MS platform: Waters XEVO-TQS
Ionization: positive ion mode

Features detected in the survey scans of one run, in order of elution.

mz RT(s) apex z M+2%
138.489 409 2.1e7 - -
344.683 409 1.6e7 - -
81.683 409 1.5e7 - -
282.764 409 1.5e7 - -
344.939 409 1.5e7 - -
345.131 409 1.4e7 - -
255.357 409 1.4e7 - -
81.427 409 1.3e7 - -
125.488 411 1.0e8 - -
166.474 411 6.9e7 - -
167.371 411 5.9e7 - -
97.758 411 5.3e7 - -
98.206 411 4.8e7 - -
255.421 411 4.6e7 - -
167.435 411 3.5e7 - -
215.271 411 2.6e7 - -
167.499 411 1.9e7 - -
327.074 411 1.7e7 - -
84.629 411 1.5e7 - -
99.999 411 1.5e7 - -
84.821 411 1.4e7 - -
84.949 411 1.4e7 - -
101.857 411 1.3e7 - -
100.320 411 1.3e7 - -
139.385 411 1.2e7 - -
282.828 411 1.1e7 - -
98.078 413 5.5e7 - -
138.681 413 3.2e7 - -
251.515 413 2.4e7 - -
98.334 413 2.2e7 - -
125.424 415 5.9e7 - -
849.894 419 9.9e7 - -
850.278 419 9.9e7 - -
847.909 419 8.8e7 - -
146.366 425 4.0e7 - -
145.469 427 4.5e7 - -
147.390 429 6.1e7 - -
656.423 429 3.0e7 - -
424.335 433 3.2e7 - -
457.949 435 1.0e8 - -
254.141 435 1.0e8 - -
253.692 435 1.0e8 - -
252.348 435 9.8e7 - -
634.976 435 9.6e7 - -
253.628 435 9.5e7 - -
635.040 435 9.4e7 - -
253.564 435 8.5e7 - -
570.697 435 8.3e7 - -
253.500 435 6.9e7 - -
252.412 435 5.9e7 - -
254.333 435 5.9e7 - -
658.536 435 5.2e7 - -
363.444 435 5.1e7 - -
658.472 435 5.1e7 - -
658.600 435 5.0e7 - -
658.664 435 5.0e7 - -
658.408 435 4.9e7 - -
253.436 435 4.8e7 - -
658.344 435 4.4e7 - -
658.152 435 4.3e7 - -
658.088 435 4.2e7 - -
363.508 435 3.7e7 - -
658.024 435 3.7e7 - -
252.476 435 3.5e7 - -
702.519 435 3.4e7 - -
570.505 437 9.6e7 - -
570.441 437 9.6e7 - -
570.569 437 8.6e7 - -
570.633 437 8.5e7 - -
614.489 437 6.8e7 - -
614.425 437 6.3e7 - -
614.297 437 6.2e7 - -
614.553 437 6.1e7 - -
614.361 437 6.0e7 - -
424.143 437 5.9e7 - -
614.617 437 5.9e7 - -
614.169 437 5.8e7 - -
614.233 437 5.6e7 - -
614.105 437 5.4e7 - -
658.280 437 4.8e7 - -
658.216 437 4.5e7 - -
424.271 437 4.4e7 - -
658.728 437 3.8e7 - -
699.958 437 3.5e7 - -
658.792 437 3.2e7 - -
526.392 439 7.9e7 - -
526.520 439 7.7e7 - -
526.456 439 7.7e7 - -
526.136 439 7.7e7 - -
526.328 439 7.6e7 - -
423.759 439 7.1e7 - -
423.823 439 6.9e7 - -
423.887 439 6.8e7 - -
424.079 439 6.8e7 - -
421.774 439 6.7e7 - -
526.072 439 6.6e7 - -
423.951 439 6.6e7 - -
421.838 439 6.5e7 - -
421.902 439 6.5e7 - -
422.030 439 6.3e7 - -
421.646 439 6.3e7 - -
424.015 439 6.2e7 - -
526.008 439 6.1e7 - -
421.710 439 6.0e7 - -
423.630 439 5.9e7 - -
421.966 439 5.9e7 - -
421.518 439 5.7e7 - -
423.566 439 5.6e7 - -
422.094 439 5.1e7 - -
422.158 439 4.9e7 - -
423.502 439 4.9e7 - -
423.438 439 4.8e7 - -
424.207 439 4.7e7 - -
422.222 439 4.3e7 - -
422.286 439 4.1e7 - -
700.022 439 3.1e7 - -
526.264 441 8.5e7 - -
482.471 441 8.3e7 - -
526.200 441 7.6e7 - -
526.584 441 7.5e7 - -
482.407 441 7.3e7 - -
482.215 441 7.1e7 - -
482.343 441 6.9e7 - -
482.279 441 6.7e7 - -
482.087 441 6.3e7 - -
421.582 441 6.3e7 - -
482.535 441 6.0e7 - -
423.695 441 5.9e7 - -
421.454 441 5.3e7 - -
421.390 441 4.9e7 - -
423.374 441 3.3e7 - -
760.842 444 4.3e7 - -
761.162 444 4.1e7 - -
717.116 444 3.9e7 - -
761.354 444 3.7e7 - -
716.860 444 3.7e7 - -
715.963 444 3.5e7 - -
717.244 444 3.5e7 - -
716.732 446 6.4e7 - -
672.813 446 5.6e7 - -
673.069 446 4.6e7 - -
716.796 446 4.6e7 - -
673.133 446 4.1e7 - -
673.197 446 4.1e7 - -
717.436 446 3.7e7 - -
716.924 446 3.6e7 - -
717.372 446 3.5e7 - -
717.308 446 3.2e7 - -
628.382 448 1.0e8 - -
628.574 448 9.4e7 - -
628.510 448 9.3e7 - -
628.638 448 8.3e7 - -
628.702 448 7.8e7 - -
628.766 448 6.8e7 - -
672.749 448 6.4e7 - -
627.997 448 5.8e7 - -
628.830 448 5.6e7 - -
628.894 448 4.8e7 - -
672.941 448 4.5e7 - -
627.933 448 4.4e7 - -
672.877 448 4.2e7 - -
584.590 450 9.8e7 - -
584.142 450 9.5e7 - -
584.654 450 9.3e7 - -
584.078 450 8.7e7 - -
584.014 450 8.1e7 - -
584.718 450 7.9e7 - -
584.782 450 6.2e7 - -
583.950 450 5.8e7 - -
584.846 450 5.1e7 - -
584.974 450 4.7e7 - -
585.230 450 4.3e7 - -
585.294 450 4.1e7 - -
585.038 450 3.9e7 - -
585.358 450 3.9e7 - -
585.102 450 3.9e7 - -
629.022 450 3.8e7 - -
585.422 450 3.7e7 - -
540.093 452 1.0e8 - -
584.206 452 1.0e8 - -
540.030 452 9.0e7 - -
540.670 452 8.5e7 - -
540.734 452 7.4e7 - -
539.966 452 7.2e7 - -
540.798 452 6.5e7 - -
539.901 452 5.3e7 - -
540.862 452 4.8e7 - -
540.926 452 4.2e7 - -
585.166 452 4.1e7 - -
540.606 454 9.9e7 - -
496.557 454 8.5e7 - -
495.980 454 7.0e7 - -
495.916 454 5.3e7 - -
774.542 454 4.2e7 - -
496.429 456 1.0e8 - -
496.301 456 9.6e7 - -
496.365 456 9.2e7 - -
496.236 456 9.2e7 - -
496.493 456 8.9e7 - -
496.173 456 8.9e7 - -
